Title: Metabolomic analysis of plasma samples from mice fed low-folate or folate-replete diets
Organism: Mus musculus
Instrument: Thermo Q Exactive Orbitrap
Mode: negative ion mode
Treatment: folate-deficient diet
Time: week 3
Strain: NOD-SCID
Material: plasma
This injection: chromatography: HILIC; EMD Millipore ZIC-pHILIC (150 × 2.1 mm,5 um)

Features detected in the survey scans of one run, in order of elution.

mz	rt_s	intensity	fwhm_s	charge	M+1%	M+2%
210.045	308	3.5e4	23	-	-	-
144.067	308	3.4e4	30	-	-	-
167.035	310	1.6e5	18	-	-	-
356.231	310	4.3e4	25	-	-	-
355.017	311	5.8e4	16	-	-	-
109.030	311	5.2e4	19	-	-	-
157.015	312	6.9e4	14	-	-	-
208.062	312	5.3e4	24	-	-	-
367.105	313	6.8e4	27	-	-	-
190.073	314	3.4e4	21	-	-	-
201.089	314	3.1e4	30	-	-	-
326.125	316	6.8e4	26	-	-	-
227.129	316	5.1e4	65	-	-	-
456.247	316	3.1e4	23	-	-	-
165.056	317	4.8e4	30	-	-	-
135.067	317	4.2e4	16	-	-	-
329.148	317	3.9e4	20	-	-	-
219.171	317	3.5e4	90	-	-	-
142.051	318	1.2e5	24	-	-	-
269.067	318	8.4e4	19	-	-	-
133.051	318	7.8e4	39	-	-	-
187.867	319	3.5e4	62	-	-	-
117.037	320	1.4e5	16	-	-	-
116.040	320	3.7e4	16	-	-	-
195.014	320	3.4e4	12	-	-	-
337.151	322	8.7e4	26	-	-	-
174.955	322	7.0e4	43	-	-	-
358.881	322	6.8e4	45	-	-	-
155.947	322	6.4e4	27	-	-	-
205.072	322	5.0e4	31	-	-	-
208.935	322	4.9e4	21	-	-	-
132.997	322	4.3e4	13	-	-	-
215.057	322	4.2e4	37	-	-	-
143.083	322	3.9e4	27	-	-	-
194.997	322	3.4e4	20	-	-	-
232.925	323	2.3e5	41	-	-	-
125.900	323	1.7e5	95	-	-	-
173.958	323	1.3e5	41	-	-	-
411.091	323	6.8e4	36	-	-	-
110.025	323	4.9e4	57	-	-	-
226.084	324	1.1e5	17	-	-	-
194.940	324	5.2e4	35	-	-	-
216.108	324	4.8e4	25	-	-	-
310.903	324	3.8e4	24	-	-	-
220.977	324	3.8e4	13	-	-	-
297.639	324	3.4e4	37	-	-	-
467.142	325	4.7e4	30	-	-	-
385.210	326	1.3e5	35	-	-	-
215.129	326	1.2e5	45	-	-	-
240.019	326	4.9e4	18	-	-	-
298.762	326	3.3e4	37	-	-	-
310.130	328	4.4e4	40	-	-	-
164.036	329	5.2e4	20	-	-	-
343.065	329	5.0e4	21	-	-	-
272.126	330	1.8e5	38	-	-	-
286.141	330	4.8e4	31	-	-	-
263.024	331	5.4e4	18	-	-	-
474.844	331	3.4e4	27	-	-	-
182.013	332	4.0e4	12	-	-	-
428.289	333	1.3e5	26	1	34	-
265.148	333	9.2e4	45	-	-	-
320.896	333	5.7e4	43	-	-	-
180.034	333	4.7e4	35	-	-	-
120.997	333	3.1e4	10	-	-	-
282.110	333	3.1e4	33	-	-	-
160.062	335	2.8e5	22	-	-	-
201.058	335	2.5e5	9	-	-	-
243.124	335	1.9e5	33	-	-	-
136.863	335	1.5e5	76	-	-	-
172.098	335	6.2e4	28	-	-	-
141.003	335	3.3e4	8	-	-	-
414.877	335	3.3e4	23	-	-	-
292.141	336	1.6e5	30	-	-	-
199.073	336	1.0e5	26	-	-	-
347.136	336	8.9e4	45	-	-	-
188.940	336	5.9e4	45	-	-	-
341.176	336	5.5e4	14	-	-	-
132.930	336	3.7e4	51	-	-	-
314.730	336	3.4e4	12	-	-	-
212.835	337	3.1e5	198	-	-	-
337.899	337	7.7e4	12	-	-	-
200.062	337	5.8e4	9	-	-	-
162.961	337	5.6e4	34	-	-	-
134.973	337	5.0e4	27	-	-	-
317.052	337	4.6e4	11	-	-	-
184.962	337	4.3e4	9	-	-	-
303.766	337	4.1e4	24	-	-	-
466.309	337	3.6e4	8	-	-	-
347.957	338	1.7e5	15	-	-	-
103.015	338	1.3e5	13	-	-	-
189.058	338	1.2e5	16	-	-	-
426.931	338	1.1e5	17	-	-	-
257.925	338	8.8e4	181	-	-	-
312.732	338	6.2e4	8	-	-	-
172.993	338	4.9e4	8	-	-	-
619.302	338	4.0e4	8	-	-	-
273.129	338	3.3e4	14	-	-	-
89.001	339	3.5e5	5	-	-	-
221.801	339	2.7e5	56	-	-	-
396.866	339	7.8e4	20	-	-	-
259.921	339	6.8e4	23	-	-	-
258.079	339	6.0e4	9	-	-	-
299.158	339	5.6e4	18	-	-	-
233.925	339	5.5e4	8	-	-	-
298.990	341	2.7e5	12	-	-	-
225.796	341	2.1e5	46	-	-	-
177.958	341	1.6e5	14	-	-	-
261.079	341	1.4e5	17	-	-	-
335.903	341	1.1e5	9	-	-	-
419.012	341	7.7e4	40	-	-	-
231.069	341	7.1e4	14	-	-	-
130.048	341	5.0e4	14	-	-	-
272.973	342	3.4e5	15	-	-	-
336.899	342	3.3e5	19	-	-	-
304.053	342	2.9e5	18	-	-	-
89.034	342	2.8e5	12	-	-	-
89.048	342	1.7e5	8	-	-	-
283.164	342	1.6e5	16	-	-	-
826.742	342	1.6e5	38	-	-	-
444.942	342	1.5e5	12	-	-	-
192.002	342	1.5e5	17	-	-	-
89.016	342	1.4e5	17	-	-	-
365.968	342	1.4e5	14	-	-	-
205.868	342	9.1e4	85	-	-	-
211.098	342	8.4e4	9	-	-	-
290.182	342	7.8e4	12	-	-	-
377.143	342	7.6e4	7	-	-	-
311.071	342	7.0e4	13	-	-	-
174.041	342	6.7e4	13	-	-	-
237.005	342	6.6e4	13	-	-	-
425.934	342	5.9e4	8	-	-	-
187.015	342	5.6e4	10	-	-	-
287.798	342	5.4e4	7	-	-	-
207.078	342	5.4e4	13	-	-	-
116.960	342	5.2e4	24	-	-	-
452.927	342	5.1e4	5	-	-	-
216.831	343	1.8e5	124	-	-	-
290.983	343	1.6e5	14	-	-	-
136.101	343	1.6e5	13	-	-	-
211.009	343	1.1e5	14	-	-	-
133.032	343	9.3e4	19	-	-	-
116.035	343	6.9e4	20	-	-	-
170.081	343	6.6e4	10	-	-	-
235.122	343	5.0e4	49	-	-	-
184.062	343	4.7e4	79	-	-	-
80.965	344	2.5e5	301	-	-	-
206.047	344	2.1e5	57	-	-	-
114.024	344	1.9e5	15	-	-	-
168.051	344	1.7e5	378	-	-	-
203.869	344	1.5e5	7	-	-	-
187.108	344	1.5e5	14	-	-	-
123.057	344	1.4e5	234	-	-	-
130.931	344	7.4e4	15	-	-	-
187.013	344	6.0e4	10	-	-	-
185.979	344	4.6e4	10	-	-	-
825.739	345	2.3e5	21	3	118	-
188.093	345	9.7e4	21	-	-	-
122.968	345	8.8e4	40	-	-	-
350.950	345	8.6e4	12	-	-	-
131.085	345	7.4e4	12	-	-	-
249.150	345	6.1e4	71	-	-	-
289.986	346	2.0e5	14	-	-	-
172.018	346	1.1e5	9	-	-	-
290.991	346	7.4e4	12	-	-	-
146.061	346	4.5e4	15	-	-	-
258.921	348	3.2e5	236	-	-	-
826.408	348	1.9e5	87	-	-	-
330.943	348	1.1e5	9	-	-	-
100.986	348	1.0e5	348	-	-	-
179.956	348	7.6e4	12	-	-	-
117.056	348	7.3e4	16	-	-	-
155.947	348	6.8e4	9	-	-	-
300.113	348	6.7e4	7	-	-	-
925.715	348	5.8e4	13	-	-	-
137.025	348	4.1e4	20	-	-	-
71.014	349	1.8e5	14	-	-	-
226.969	349	9.6e4	14	-	-	-
280.903	349	8.8e4	178	-	-	-
158.046	349	7.6e4	9	-	-	-
139.040	349	7.3e4	16	-	-	-
146.046	349	7.2e4	17	-	-	-
337.899	349	6.3e4	7	-	-	-
335.903	349	6.2e4	6	-	-	-
107.050	349	5.9e4	7	-	-	-
194.940	349	5.2e4	15	-	-	-
243.051	349	4.6e4	10	-	-	-
77.970	349	3.5e4	13	-	-	-
89.034	350	2.0e5	7	-	-	-
187.112	350	9.3e4	7	-	-	-
258.110	350	9.2e4	15	-	-	-
79.957	350	7.4e4	23	-	-	-
895.595	350	6.2e4	24	-	-	-
204.913	350	5.9e4	7	-	-	-
270.146	350	5.9e4	27	-	-	-
125.036	350	5.6e4	12	-	-	-
116.960	350	4.8e4	18	-	-	-
235.083	350	4.1e4	7	-	-	-
324.073	350	4.1e4	22	-	-	-
229.053	351	1.7e5	12	-	-	-
198.865	351	1.0e5	217	-	-	-
158.127	351	5.3e4	33	-	-	-
200.057	352	8.0e4	22	-	-	-
228.057	352	6.9e4	3	-	-	-
285.800	352	6.6e4	151	-	-	-
187.867	352	6.1e4	9	-	-	-
131.035	353	1.2e5	19	-	-	-
283.802	353	5.2e4	80	-	-	-
849.609	353	4.9e4	25	-	-	-
280.237	353	4.7e4	41	-	-	-
134.047	353	4.2e4	25	-	-	-
270.102	353	4.1e4	18	-	-	-
320.896	353	3.5e4	9	-	-	-
89.002	354	2.8e5	5	-	-	-
107.934	354	2.2e5	237	-	-	-
202.109	354	4.8e4	7	-	-	-
213.186	354	3.8e4	39	-	-	-
671.468	354	3.8e4	7	-	-	-
89.048	356	2.0e5	6	-	-	-
268.946	356	1.5e5	13	-	-	-
200.105	356	6.7e4	13	-	-	-
73.030	357	1.2e5	25	-	-	-
277.057	357	7.4e4	13	-	-	-
179.959	357	5.5e4	7	-	-	-
188.905	357	4.8e4	9	-	-	-
336.074	357	4.0e4	12	-	-	-
163.883	357	3.6e4	11	-	-	-
892.577	357	3.1e4	19	-	-	-
235.954	358	2.5e5	18	-	-	-
186.906	358	1.2e5	9	-	-	-
161.885	358	1.1e5	13	-	-	-
159.030	358	8.6e4	26	-	-	-
444.200	358	5.2e4	20	-	-	-
152.920	358	5.2e4	12	-	-	-
250.818	358	5.0e4	11	-	-	-
827.076	358	4.1e4	12	-	-	-
308.122	358	4.0e4	12	-	-	-
699.500	358	3.8e4	79	-	-	-
159.887	359	1.7e5	18	-	-	-
313.932	359	1.5e5	19	-	-	-
346.924	359	1.1e5	14	-	-	-
150.921	359	1.1e5	15	-	-	-
251.032	359	8.7e4	12	-	-	-
339.928	359	8.7e4	9	-	-	-
261.150	359	3.9e4	114	-	-	-
248.820	359	3.7e4	13	-	-	-
239.854	359	3.3e4	9	-	-	-
273.077	360	1.8e5	12	-	-	-
343.900	360	4.4e4	9	-	-	-
91.040	360	3.1e4	32	-	-	-
215.065	363	6.1e4	8	-	-	-
352.052	363	5.2e4	12	-	-	-
89.003	363	3.8e4	11	-	-	-
263.078	364	6.3e4	19	-	-	-
130.083	366	5.3e4	17	-	-	-
358.881	366	4.4e4	21	-	-	-
152.003	367	2.5e5	18	-	-	-
330.070	367	6.0e4	13	-	-	-
456.118	367	3.2e4	9	-	-	-
136.101	369	8.2e4	14	-	-	-
178.073	369	7.7e4	17	-	-	-
426.191	369	7.2e4	31	-	-	-
122.073	369	4.8e4	15	-	-	-
192.034	369	3.5e4	13	-	-	-
235.040	369	3.2e4	17	-	-	-
131.085	369	3.2e4	18	-	-	-
97.030	369	3.1e4	24	-	-	-
478.162	370	9.1e4	14	-	-	-
304.053	370	8.6e4	7	-	-	-
181.037	370	4.2e4	13	-	-	-
155.947	370	3.2e4	18	-	-	-
289.056	371	2.3e5	15	-	-	-
116.035	371	2.0e5	13	-	-	-
344.996	371	1.4e5	9	-	-	-
83.050	371	1.0e5	13	-	-	-
449.026	371	8.7e4	15	-	-	-
329.049	371	4.5e4	15	-	-	-
166.062	371	3.6e4	28	-	-	-
127.040	372	2.5e5	14	-	-	-
268.071	372	6.1e4	17	-	-	-
406.136	372	5.3e4	9	-	-	-
305.030	372	3.2e4	12	-	-	-
535.155	372	3.1e4	12	-	-	-
230.115	372	3.1e4	21	-	-	-
173.010	373	8.4e4	27	-	-	-
171.030	373	7.9e4	13	-	-	-
169.018	373	3.5e4	15	-	-	-
116.072	375	2.2e5	15	-	-	-
269.079	375	5.9e4	17	-	-	-
360.215	375	4.6e4	15	-	-	-
201.041	375	3.3e4	34	-	-	-
144.067	376	3.2e5	16	-	-	-
217.083	376	5.7e4	18	-	-	-
217.053	376	4.7e4	11	-	-	-
126.056	376	3.2e4	31	-	-	-
418.099	377	6.7e4	13	-	-	-
300.073	377	4.0e4	8	-	-	-
858.529	377	3.8e4	14	-	-	-
174.078	377	3.7e4	15	-	-	-
133.051	378	1.6e5	14	-	-	-
128.030	378	1.3e5	7	-	-	-
396.117	378	9.5e4	12	-	-	-
190.010	378	8.6e4	19	-	-	-
94.983	378	6.3e4	17	-	-	-
128.028	378	4.7e4	13	-	-	-
320.163	378	3.6e4	9	-	-	-
161.046	379	2.1e5	25	-	-	-
215.838	379	1.9e5	12	-	-	-
111.009	379	8.2e4	16	-	-	-
428.253	379	5.5e4	18	-	-	-
493.146	379	4.8e4	13	-	-	-
315.735	379	4.6e4	12	-	-	-
206.838	379	4.0e4	9	-	-	-
165.992	379	3.9e4	16	-	-	-
237.092	379	3.5e4	11	-	-	-
304.771	379	3.2e4	8	-	-	-
221.183	379	3.0e4	31	-	-	-
150.018	380	3.1e5	16	-	-	-
126.905	380	1.9e5	11	-	-	-
128.031	380	1.7e5	8	-	-	-
297.769	380	8.4e4	12	-	-	-
356.977	380	8.3e4	12	-	-	-
216.969	380	8.1e4	19	-	-	-
299.069	380	7.8e4	16	-	-	-
295.771	380	7.1e4	11	-	-	-
223.009	380	5.5e4	16	-	-	-
301.043	380	4.1e4	7	-	-	-
213.014	380	3.9e4	16	-	-	-
188.037	380	3.0e4	26	-	-	-
128.040	382	1.7e5	12	-	-	-
131.010	382	1.5e5	11	-	-	-
224.804	382	1.0e5	12	-	-	-
129.033	382	9.6e4	15	-	-	-
217.836	382	8.5e4	13	-	-	-
226.802	382	7.9e4	13	-	-	-
176.057	382	7.2e4	14	-	-	-
110.001	382	6.5e4	13	-	-	-
145.015	382	6.4e4	13	-	-	-
317.080	382	5.0e4	18	-	-	-
434.955	382	4.4e4	11	-	-	-
218.967	382	4.4e4	15	-	-	-
327.998	382	4.1e4	16	-	-	-
313.737	382	3.8e4	12	-	-	-
338.966	382	3.8e4	11	-	-	-
218.046	382	3.4e4	12	-	-	-
318.998	382	3.1e4	7	-	-	-
157.015	383	3.4e5	14	-	-	-
105.936	383	3.4e5	238	-	-	-
300.987	383	9.3e4	13	-	-	-
150.040	383	8.3e4	14	-	-	-
374.117	383	6.1e4	16	-	-	-
253.020	383	4.6e4	16	-	-	-
153.055	383	4.1e4	13	-	-	-
281.151	383	4.0e4	65	-	-	-
173.987	383	3.6e4	8	-	-	-
134.049	384	3.0e5	13	-	-	-
339.124	384	2.1e5	14	1	13	-
142.067	384	1.5e5	18	-	-	-
451.137	384	7.2e4	15	-	-	-
376.090	384	7.0e4	15	-	-	-
257.067	384	6.4e4	33	-	-	-
565.198	384	5.4e4	13	-	-	-
640.245	384	5.4e4	15	-	-	-
409.947	384	4.2e4	15	-	-	-
100.041	384	3.9e4	53	-	-	-
505.132	384	3.9e4	6	-	-	-
380.979	384	3.4e4	20	-	-	-
186.056	384	3.2e4	14	-	-	-
316.152	384	3.0e4	22	-	-	-
116.051	385	3.6e5	16	-	-	-
139.052	385	2.2e5	14	-	-	-
139.999	385	2.2e5	11	-	-	-
303.001	385	1.3e5	19	1	32	-
231.099	385	1.1e5	20	-	-	-
257.078	385	9.3e4	11	-	-	-
361.968	385	8.1e4	19	-	-	-
407.173	385	7.4e4	14	-	-	-
162.078	385	6.7e4	15	-	-	-
333.120	385	5.4e4	19	-	-	-
405.975	385	5.2e4	14	-	-	-
330.997	385	5.0e4	22	-	-	-
225.934	385	4.9e4	19	-	-	-
370.082	385	4.5e4	11	-	-	-
170.083	385	3.9e4	135	-	-	-
858.529	385	3.2e4	102	-	-	-
142.999	386	9.2e4	18	-	-	-
320.063	386	9.0e4	14	-	-	-
430.159	386	8.4e4	16	-	-	-
445.130	386	6.5e4	13	-	-	-
580.181	386	5.5e4	8	-	-	-
156.054	386	5.2e4	16	-	-	-
655.229	386	4.6e4	11	-	-	-
437.016	386	4.6e4	14	-	-	-
128.072	386	4.2e4	12	-	-	-
305.083	386	3.6e4	16	-	-	-
169.124	386	3.5e4	101	-	-	-
873.611	386	3.3e4	110	-	-	-
303.998	388	9.0e4	20	-	-	-
204.081	388	8.4e4	15	-	-	-
136.992	388	8.3e4	64	-	-	-
159.093	388	7.0e4	14	-	-	-
